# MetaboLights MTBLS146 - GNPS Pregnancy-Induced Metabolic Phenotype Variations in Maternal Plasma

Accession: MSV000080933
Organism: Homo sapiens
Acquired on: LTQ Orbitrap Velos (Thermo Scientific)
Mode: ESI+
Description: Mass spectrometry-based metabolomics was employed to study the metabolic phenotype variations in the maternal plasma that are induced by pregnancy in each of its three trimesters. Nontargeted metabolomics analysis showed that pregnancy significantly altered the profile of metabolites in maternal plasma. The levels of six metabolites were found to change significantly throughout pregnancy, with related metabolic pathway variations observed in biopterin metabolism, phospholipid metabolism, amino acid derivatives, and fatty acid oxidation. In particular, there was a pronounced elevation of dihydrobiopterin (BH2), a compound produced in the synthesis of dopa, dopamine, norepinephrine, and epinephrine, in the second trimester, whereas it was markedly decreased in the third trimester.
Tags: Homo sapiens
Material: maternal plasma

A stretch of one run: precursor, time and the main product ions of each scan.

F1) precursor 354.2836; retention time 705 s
{"masses": [103.1257,175.1199,337.3525], "heights": [100,83,21]}

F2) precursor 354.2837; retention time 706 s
{"masses": [103.1392,175.1217,337.2035], "heights": [100,88,25]}

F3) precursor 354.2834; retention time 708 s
{"masses": [103.1222,175.1092,337.3104], "heights": [100,84,21]}

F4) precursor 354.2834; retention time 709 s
{"masses": [103.0809,175.0502,336.4088,337.2701], "heights": [100,91,5,22]}

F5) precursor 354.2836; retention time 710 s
{"masses": [103.1086,175.1005,337.3489], "heights": [100,91,22]}

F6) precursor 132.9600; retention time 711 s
{"masses": [87.0578,88.0922,88.9758,91.0604,101.0020,102.9871,105.0607], "heights": [6,2,61,5,100,3,13]}

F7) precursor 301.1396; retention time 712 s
{"masses": [161.1543,170.9819,187.2021,188.9948,201.1452,227.1414,241.2063,243.2953,245.0896,255.1674,256.1870,257.1762,258.3018,265.2413,269.1193,270.2128,271.1384,272.1807,273.2499,283.2283,285.1966,286.3342], "heights": [5,10,5,7,4,6,7,4,100,19,13,12,5,5,21,4,8,6,4,35,3,4]}

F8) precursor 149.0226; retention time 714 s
{"masses": [81.1040,85.0539,107.1217,116.9983,118.9902,121.0839,122.0970,131.1278,144.9791], "heights": [3,7,18,100,28,80,5,14,3]}

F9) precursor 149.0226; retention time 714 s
{"masses": [117.0127,117.8705,119.0186,121.0404,122.1260,129.0042,130.1417,131.0842,132.0471,132.8753,138.8311], "heights": [100,2,28,86,5,5,3,10,7,2,2]}

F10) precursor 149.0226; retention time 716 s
{"masses": [85.0966,93.1303,108.1296,116.9985,119.0152,121.0250,128.9318,131.1295,133.1396,135.0650,144.9347], "heights": [3,17,2,100,19,71,4,8,5,4,2]}

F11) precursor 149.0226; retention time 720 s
{"masses": [79.0442,91.0346,116.9881,118.9812,121.0868,122.0774,129.9569,131.0553,135.0446,144.9809], "heights": [3,2,100,25,84,3,6,6,5,4]}

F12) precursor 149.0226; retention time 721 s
{"masses": [84.9943,93.0848,116.9834,119.0538,121.0474,122.1413,130.1308,131.0848,144.9570], "heights": [5,16,100,30,77,3,4,9,3]}

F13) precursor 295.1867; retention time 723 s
{"masses": [171.1810,183.1312,185.1005,199.1610,211.2685,219.0742,223.1941,232.9178,234.0712,237.2419,238.2974,249.1956,250.2103,251.2014,252.2274,253.2641,265.2563,267.1992,277.3267,278.2728,279.2777,280.3447], "heights": [3,57,3,3,2,3,3,100,4,5,3,4,3,6,3,4,12,4,62,3,3,5]}

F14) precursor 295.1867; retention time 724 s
{"masses": [139.1252,183.0315,185.2272,211.0618,219.0022,223.0473,231.1481,232.8725,234.0078,237.2725,238.2072,239.2270,249.2401,250.9428,263.1245,264.0681,265.0337,266.1572,267.2371,277.3124,279.2727,280.1125], "heights": [2,72,3,2,6,4,3,100,5,2,4,5,3,5,23,5,6,2,6,60,3,3]}

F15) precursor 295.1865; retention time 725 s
{"masses": [109.1160,165.1809,183.0321,195.1390,211.1887,223.1541,232.8616,234.0011,235.2619,236.1110,249.2546,251.1442,252.1923,253.2170,258.8405,263.2429,264.3219,265.0956,266.0181,267.2309,277.2197,286.3411], "heights": [2,4,100,3,3,3,85,5,3,2,9,9,4,3,5,15,4,7,4,7,44,2]}

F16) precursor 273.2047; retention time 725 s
{"masses": [129.1231,143.1095,161.1209,215.2315,227.2754,229.2431,241.1587,255.2677], "heights": [6,72,100,2,2,3,15,3]}

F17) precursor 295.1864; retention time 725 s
{"masses": [149.0920,183.0795,199.0596,207.1211,211.2015,218.9706,223.0531,232.9202,238.2932,241.2118,251.1381,263.2562,265.1742,277.2557,278.7689,280.2932], "heights": [3,82,2,3,4,7,3,100,4,3,9,13,11,29,3,4]}

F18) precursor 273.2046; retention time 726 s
{"masses": [111.0683,129.0828,143.0580,161.0410,230.1349,241.1467], "heights": [3,7,71,100,2,17]}

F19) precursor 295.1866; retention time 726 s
{"masses": [179.2328,183.0837,185.2371,211.1414,218.8604,223.1039,232.9341,233.9964,237.2515,238.2509,239.2059,245.3036,249.2375,251.1602,259.2027,264.1733,265.2012,266.2307,267.2575,277.3013,280.2462], "heights": [3,100,2,3,5,4,68,3,4,4,4,5,5,8,4,4,16,4,5,33,2]}

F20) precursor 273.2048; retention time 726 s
{"masses": [111.1125,129.0881,143.0903,161.1147,215.2250,230.1418,241.2819,255.2647], "heights": [4,6,78,100,2,2,17,3]}

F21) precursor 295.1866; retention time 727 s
{"masses": [161.1870,183.0450,197.0180,200.1827,218.8922,223.2135,232.8794,234.0105,238.2342,245.2631,250.2642,251.0848,252.1957,258.7774,262.1944,263.2666,264.2529,265.1844,267.1756,277.2447,280.2979,286.7772], "heights": [3,100,3,2,5,3,78,3,3,3,3,13,4,3,5,19,10,14,4,47,5,5]}

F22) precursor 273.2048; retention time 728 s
{"masses": [111.0805,129.0654,143.0622,161.0515,230.2343,241.1624], "heights": [4,6,73,100,2,17]}

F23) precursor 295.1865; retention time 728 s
{"masses": [183.0850,207.2584,218.9718,225.2281,232.9146,234.0200,238.2561,249.2846,251.3111,252.1535,258.9050,262.2342,263.2844,265.2712,266.2326,267.1992,268.3136,277.3029,278.2950,281.2613], "heights": [100,3,3,2,86,5,8,3,4,4,2,3,20,11,5,3,2,30,3,3]}

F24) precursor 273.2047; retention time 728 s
{"masses": [111.1200,129.0645,143.0583,161.0864,215.2141,241.1363,255.2614], "heights": [4,6,81,100,3,18,2]}

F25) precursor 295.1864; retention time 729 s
{"masses": [137.0396,163.2047,183.0246,185.1588,199.1257,211.2516,218.8835,232.9043,233.9460,237.0504,239.1773,251.1717,251.9218,253.2919,264.3090,265.1915,267.0268,276.2995,277.3312,279.2424,280.2315,283.2187], "heights": [2,3,100,3,3,3,4,95,6,3,3,8,4,4,6,13,8,3,32,2,6,4]}

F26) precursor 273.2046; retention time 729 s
{"masses": [129.0605,143.1180,161.1096,215.1883,228.2013,230.2837,241.2330,255.3000], "heights": [5,74,100,3,3,2,14,2]}

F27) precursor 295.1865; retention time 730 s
{"masses": [171.1179,183.0370,199.1509,211.1720,218.9678,223.0483,232.9116,233.9016,237.1938,238.2191,245.2381,250.2884,250.9693,253.0298,259.2774,263.3072,264.2650,265.1274,266.1641,267.1866,277.2422,279.3325], "heights": [3,80,3,3,4,6,100,7,3,4,3,6,11,3,5,21,5,11,2,5,33,5]}

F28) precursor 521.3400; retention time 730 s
{"masses": [258.2801,502.5547,503.4547,504.2661], "heights": [2,100,74,4]}

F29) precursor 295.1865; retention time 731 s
{"masses": [140.9224,181.2274,183.0588,218.8518,225.0875,232.8556,233.9811,235.1841,239.2473,249.1619,251.2165,252.3098,254.3068,263.2216,264.3314,265.0428,266.3302,267.2932,268.3004,276.2425,277.3281,280.1878], "heights": [3,2,92,2,3,100,7,6,5,3,6,3,4,15,5,9,4,7,3,3,29,5]}

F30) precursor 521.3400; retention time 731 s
{"masses": [258.3059,502.6024,503.4470,504.2695], "heights": [2,100,60,4]}

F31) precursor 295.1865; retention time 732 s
{"masses": [183.0488,219.0299,225.2286,232.8842,233.9391,237.1716,238.2965,249.1689,250.2160,251.0857,252.2309,262.2634,263.2510,264.2252,265.0791,267.1672,277.2606,279.3315], "heights": [69,5,3,100,6,4,3,2,5,10,4,3,19,6,8,5,34,2]}

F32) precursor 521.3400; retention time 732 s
{"masses": [443.4669,502.5805,503.4487,504.3383], "heights": [2,100,87,6]}

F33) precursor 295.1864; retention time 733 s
{"masses": [165.1557,183.0034,197.2532,199.1736,218.9236,223.1235,232.8830,233.8927,237.2733,238.2931,249.2795,251.1781,252.1294,253.2031,259.2680,263.2208,264.1959,265.1789,266.3126,267.1656,277.2163,280.2353], "heights": [3,73,5,3,4,3,100,9,4,3,4,9,3,3,5,15,9,12,4,5,40,4]}

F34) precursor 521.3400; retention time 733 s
{"masses": [185.1945,502.6729,503.5825], "heights": [3,100,53]}

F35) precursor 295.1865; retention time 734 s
{"masses": [183.0324,207.1981,218.9059,223.1146,232.8752,233.9520,235.0894,238.2554,239.1303,245.1862,250.2837,251.0186,252.1481,253.1929,254.2695,259.2476,263.3201,264.8296,267.1534,277.2773,280.2554], "heights": [63,3,3,3,100,6,2,3,5,2,4,9,4,3,3,3,10,13,7,19,4]}

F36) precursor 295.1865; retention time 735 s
{"masses": [165.2058,183.0281,199.1665,219.0147,232.9078,234.0197,249.1880,251.0642,252.2103,253.2279,262.1998,263.2618,264.2640,265.0593,277.2408,279.2917,280.3224], "heights": [2,49,3,4,100,6,5,7,3,3,2,12,2,7,20,3,4]}

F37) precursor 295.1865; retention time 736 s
{"masses": [183.0527,207.2243,218.9550,223.1302,232.8958,233.9167,238.2860,249.2032,250.9798,252.0576,253.0306,263.1865,264.2167,265.1713,267.2072,268.3183,277.2564,279.1760], "heights": [45,2,5,3,100,4,3,2,10,4,2,16,4,10,6,3,19,3]}

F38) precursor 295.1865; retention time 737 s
{"masses": [183.0393,219.0083,223.1595,232.9095,233.8485,237.2068,251.0714,252.1949,253.1927,263.2840,264.2117,265.1818,267.2457,279.3326], "heights": [48,5,3,100,4,4,5,5,3,11,6,9,5,3]}

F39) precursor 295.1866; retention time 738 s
{"masses": [183.0877,218.8341,225.2032,232.9128,233.9529,250.1980,251.0475,252.3188,259.2742,263.2995,264.2538,265.1900,267.2456,277.2909,278.2590], "heights": [28,3,2,100,7,2,7,3,3,10,5,7,2,13,2]}

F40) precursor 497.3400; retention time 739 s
{"masses": [185.1766,478.4540,479.3147,480.2677], "heights": [4,69,100,2]}

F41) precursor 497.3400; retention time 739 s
{"masses": [185.1269,258.1917,479.4146], "heights": [10,3,100]}

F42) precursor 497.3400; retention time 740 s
{"masses": [185.0902,479.4071], "heights": [7,100]}

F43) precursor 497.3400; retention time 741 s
{"masses": [185.1146,478.5833,479.3645], "heights": [2,100,29]}

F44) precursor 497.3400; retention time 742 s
{"masses": [184.1124,185.0981,479.4050,480.1766], "heights": [100,8,77,3]}

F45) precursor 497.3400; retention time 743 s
{"masses": [184.0814,185.0542,478.3954,479.3598], "heights": [49,5,100,64]}

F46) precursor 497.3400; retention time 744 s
{"masses": [185.0852,478.6547,479.4257], "heights": [3,100,39]}

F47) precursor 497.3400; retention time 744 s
{"masses": [185.1332,478.6774], "heights": [4,100]}

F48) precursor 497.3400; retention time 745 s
{"masses": [185.0796,478.6732,479.3944], "heights": [3,100,26]}

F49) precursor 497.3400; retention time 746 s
{"masses": [185.0989,478.6717,479.4189], "heights": [3,100,27]}

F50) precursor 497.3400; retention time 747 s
{"masses": [184.0722,185.0368,478.5303,479.3278], "heights": [27,3,100,30]}

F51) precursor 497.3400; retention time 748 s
{"masses": [184.1170,185.0903,478.6514,479.3910], "heights": [31,2,100,24]}

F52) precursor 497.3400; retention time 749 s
{"masses": [184.0980,185.0973,478.6706,479.4339], "heights": [27,2,100,24]}

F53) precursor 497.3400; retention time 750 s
{"masses": [184.0787,185.0549,478.5861,479.3531], "heights": [25,2,100,25]}

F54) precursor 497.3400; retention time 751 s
{"masses": [184.1379,185.0781,479.4035,480.1295], "heights": [100,9,86,3]}

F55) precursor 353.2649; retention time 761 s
{"masses": [175.0917,293.0252,294.2821,295.3105,296.2845,297.3188,303.2976,307.1275,309.2670,310.2893,311.1454,319.3293,320.3348,321.2381,322.3904,323.0237,324.1370,325.0435,335.3701,336.4170,338.1896,349.1836], "heights": [17,100,16,17,24,24,12,55,54,31,23,17,42,59,19,75,21,65,82,48,15,13]}

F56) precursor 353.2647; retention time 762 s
{"masses": [239.1523,241.1429,267.3056,277.1427,280.3391,281.3227,285.2266,293.0105,294.2780,297.2454,307.2621,308.2705,309.2345,310.2761,311.1908,322.8757,324.0499,325.0858,335.3451,336.4106,341.0306,351.4304], "heights": [23,21,24,25,24,19,18,100,38,27,49,60,54,16,30,88,23,50,82,66,15,15]}

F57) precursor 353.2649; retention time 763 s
{"masses": [219.1222,252.1903,262.2602,279.2604,293.0039,295.1485,297.3598,307.2982,309.1945,310.1940,311.0041,319.2090,320.2210,321.3039,323.0301,324.1682,325.1329,335.3822,338.2488,339.2594,341.1006,351.3266], "heights": [12,15,15,13,89,29,29,25,30,14,31,11,36,52,100,15,62,75,11,20,12,12]}

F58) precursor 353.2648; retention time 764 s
{"masses": [217.2291,281.2719,282.2733,291.1797,293.0329,294.3324,295.2624,296.2472,297.2036,305.2570,307.3192,308.3192,309.1908,310.1962,311.2722,321.3948,323.0826,325.0816,333.3397,334.2913,341.1286,351.2893], "heights": [8,9,13,10,100,17,21,11,21,11,50,40,43,27,19,19,37,64,11,11,8,10]}

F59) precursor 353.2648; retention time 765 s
{"masses": [217.1510,237.1517,243.1611,255.2379,277.2832,293.0818,294.2833,295.3127,297.3561,307.2580,309.3667,310.2599,311.2259,321.3734,323.0204,324.2480,325.1755,326.0126,333.2257,334.8442,338.2284,350.0356], "heights": [19,9,10,16,11,70,14,30,25,34,41,23,41,65,100,13,53,11,13,21,22,9]}

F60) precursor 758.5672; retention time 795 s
{"masses": [478.3428,479.3358,496.3456,497.3304,498.3492,502.3323,503.3138,504.3187,520.2859,521.3037,522.2984,575.4968,576.5274,577.4484], "heights": [41,14,100,30,4,76,23,5,20,7,2,26,10,2]}

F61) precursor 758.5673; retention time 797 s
{"masses": [422.3790,478.3361,479.3599,480.3467,496.3571,497.3282,498.3080,502.3195,503.3231,504.3510,519.2521,520.2894,521.2953,575.4872,576.4945,577.4889], "heights": [2,36,11,2,100,29,5,72,23,6,2,20,7,25,11,2]}

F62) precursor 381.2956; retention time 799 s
{"masses": [125.1250,176.0833,197.2284,213.0931,224.2556,235.1837,247.2503,253.2185,269.1021,279.2180,280.2155,305.2779,307.2087,319.2325,320.2549,322.2467,325.1704,333.2808,349.3050,351.1432,360.8982,363.3495], "heights": [11,10,18,29,23,16,20,17,55,18,15,10,18,12,15,28,39,10,99,26,12,100]}

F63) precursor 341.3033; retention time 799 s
{"masses": [103.1193,109.1447,123.1334,125.1662,137.1483,151.1673,153.1448,165.1776,173.1362,179.1893,187.1471,193.1985,201.1653,215.2014,229.2509,243.2314,249.2695,267.3273,285.3394,295.2346,309.3622,323.3212], "heights": [3,25,21,5,15,7,3,4,3,3,4,3,5,4,3,3,9,25,100,3,5,3]}
